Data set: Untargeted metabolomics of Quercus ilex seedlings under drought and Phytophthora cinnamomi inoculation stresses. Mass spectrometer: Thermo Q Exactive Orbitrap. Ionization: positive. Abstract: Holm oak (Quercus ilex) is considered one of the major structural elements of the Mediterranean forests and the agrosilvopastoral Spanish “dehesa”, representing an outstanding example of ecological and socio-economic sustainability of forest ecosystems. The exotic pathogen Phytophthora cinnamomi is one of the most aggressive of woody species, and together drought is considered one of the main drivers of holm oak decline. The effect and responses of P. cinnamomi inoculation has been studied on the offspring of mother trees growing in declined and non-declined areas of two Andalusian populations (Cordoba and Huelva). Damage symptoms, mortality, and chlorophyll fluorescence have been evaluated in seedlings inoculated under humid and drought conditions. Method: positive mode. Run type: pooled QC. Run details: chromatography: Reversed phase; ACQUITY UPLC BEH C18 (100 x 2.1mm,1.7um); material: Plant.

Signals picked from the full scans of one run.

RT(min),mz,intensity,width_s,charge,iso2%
2.51,104.963,5.9e6,174,-,-
2.51,161.981,1.6e6,171,-,-
2.52,185.042,3.3e6,10,1,-
2.53,177.992,2.5e6,163,-,-
2.53,123.044,1.3e6,114,-,-
2.53,153.054,9.6e5,25,-,-
2.55,113.060,2.1e6,11,1,-
2.58,171.065,1.1e6,7,-,-
2.58,355.099,1.1e6,6,-,-
2.62,883.207,1.2e6,7,1,13
2.63,347.131,9.4e5,7,-,-
2.63,342.115,9.0e5,16,-,-
2.66,303.086,5.0e6,5,1,-
2.67,220.118,5.0e6,10,1,-
2.67,157.083,1.5e6,8,-,-
2.68,281.106,3.7e6,5,1,-
2.70,802.109,1.3e6,5,1,-
2.70,817.109,1.2e6,4,1,-
2.74,471.019,1.1e6,7,1,-
2.75,453.138,1.1e6,11,1,-
2.75,421.167,9.1e5,5,-,-
2.77,437.107,4.3e6,7,1,-
2.81,443.159,1.3e6,3,1,-
2.82,482.129,6.0e6,5,1,-
2.82,313.055,3.7e6,4,1,-
2.82,487.084,2.5e6,6,1,-
2.82,770.192,1.9e6,5,1,-
2.82,753.165,1.5e6,5,1,-
2.82,465.102,1.5e6,5,1,-
2.82,421.076,1.5e6,5,1,-
2.82,447.092,1.2e6,5,-,-
2.83,217.104,1.9e6,11,-,-
2.83,195.123,1.5e6,11,-,-
2.85,169.049,1.9e6,7,-,-
2.85,635.087,1.1e6,3,1,-
2.88,206.045,8.8e6,10,1,-
2.88,145.086,6.5e6,7,1,-
2.88,167.067,2.8e6,7,1,-
2.88,127.075,2.5e6,7,1,-
2.88,190.143,9.6e5,7,-,-
2.90,213.075,1.5e6,7,-,-
2.92,303.105,2.0e6,7,1,-
2.94,883.206,1.4e6,6,1,13
2.96,298.149,1.5e6,6,-,-
2.97,368.097,4.3e6,4,1,-
2.98,157.083,4.3e6,7,1,-
2.98,595.144,2.5e6,4,1,-
3.00,332.133,1.8e6,7,1,-
3.01,404.154,2.5e6,7,1,-
3.01,145.990,1.5e6,263,-,-
3.03,421.112,1.6e6,11,1,-
3.03,440.133,1.4e6,4,1,17
3.03,384.114,1.1e6,5,-,-
3.04,409.146,8.8e5,8,-,-
3.05,427.102,1.7e6,11,1,-
3.05,591.149,1.1e6,5,1,-
3.07,151.039,1.2e6,12,-,-
3.07,127.111,1.1e6,6,-,-
3.09,867.212,3.6e6,5,1,-
3.09,229.107,2.1e6,5,-,-
3.09,452.118,2.1e6,5,1,-
3.09,457.073,9.9e5,10,-,-
3.09,209.089,9.6e5,7,-,-
3.11,465.102,1.9e6,10,1,-
3.11,347.131,9.6e5,8,-,-
3.11,283.044,8.8e5,3,-,-
3.12,206.094,9.7e5,6,-,-
3.13,367.149,3.6e6,7,1,-
3.15,272.196,3.3e6,7,1,-
3.15,146.060,3.1e6,6,-,-
3.15,159.091,2.5e6,6,1,-
3.15,783.238,2.5e6,5,1,12
3.15,402.139,2.4e6,8,1,-
3.15,231.170,2.2e6,7,-,-
3.15,407.094,2.0e6,8,1,-
3.15,589.202,1.9e6,4,-,-
3.15,385.112,1.9e6,7,-,-
3.15,118.065,1.7e6,6,-,-
3.15,144.081,1.7e6,6,-,-
3.15,132.080,1.6e6,6,-,-
3.15,141.054,1.5e6,6,-,-
3.15,430.170,1.3e6,8,1,-
3.16,421.167,1.7e6,9,1,-
3.16,245.149,9.6e5,7,-,-
3.16,453.138,9.2e5,5,-,-
3.18,883.206,1.1e6,5,1,-
3.19,111.023,9.6e5,10,-,-
3.20,102.091,5.5e6,5,1,-
3.20,192.065,2.9e6,4,-,-
3.20,226.191,1.1e6,7,-,-
3.23,601.131,5.5e6,16,1,7
3.23,156.102,1.8e6,6,-,-
3.23,577.133,1.7e6,22,-,-
3.23,679.073,1.7e6,15,1,-
3.23,539.186,1.2e6,7,1,-
3.24,206.175,3.8e6,5,1,-
3.24,234.206,1.4e6,5,-,-
3.24,171.138,1.2e6,5,-,-
3.24,245.044,8.7e5,5,-,-
3.26,135.117,6.8e6,5,1,-
